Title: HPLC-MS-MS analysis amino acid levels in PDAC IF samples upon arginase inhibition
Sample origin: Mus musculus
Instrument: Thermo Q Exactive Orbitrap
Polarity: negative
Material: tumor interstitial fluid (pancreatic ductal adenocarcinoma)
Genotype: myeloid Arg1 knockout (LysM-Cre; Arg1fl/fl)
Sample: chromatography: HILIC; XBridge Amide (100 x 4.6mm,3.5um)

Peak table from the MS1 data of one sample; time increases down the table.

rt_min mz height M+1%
10.07 224.5800 6.0e4 -
10.10 408.0035 3.6e5 -
10.10 423.9772 1.2e5 -
10.10 243.9967 9.0e4 -
10.10 77.0287 4.8e4 -
10.12 140.8403 8.0e5 -
10.12 222.6690 7.7e4 -
10.12 66.0178 5.3e4 -
10.14 141.0370 7.9e5 45
10.14 304.0181 7.3e5 -
10.14 140.9954 4.9e5 -
10.14 140.2404 2.8e5 -
10.14 223.0597 8.3e4 -
10.14 282.2521 5.0e4 -
10.14 242.9651 4.8e4 -
10.17 427.0193 4.5e5 -
10.17 410.9878 2.1e5 -
10.17 442.9929 2.0e5 -
10.17 222.9286 1.0e5 -
10.17 462.9384 5.1e4 -
10.19 78.9592 3.6e5 -
10.19 492.9905 1.5e5 -
10.19 163.0616 7.8e4 -
10.19 127.0064 7.3e4 -
10.22 417.3226 5.4e5 34
10.22 122.0229 8.1e4 -
10.22 246.9810 4.6e4 -
10.24 141.0347 5.0e5 -
10.24 181.0093 3.1e5 -
10.24 389.2912 2.1e5 31
10.24 142.0156 8.6e4 -
10.24 426.9624 5.8e4 -
10.26 140.8429 2.7e5 -
10.26 121.0317 3.9e4 -
10.26 112.9223 3.9e4 -
10.28 140.2420 1.3e5 -
10.28 140.9820 8.6e4 -
10.31 99.0062 6.2e5 -
10.31 140.9609 2.5e5 -
10.31 142.9958 8.1e4 -
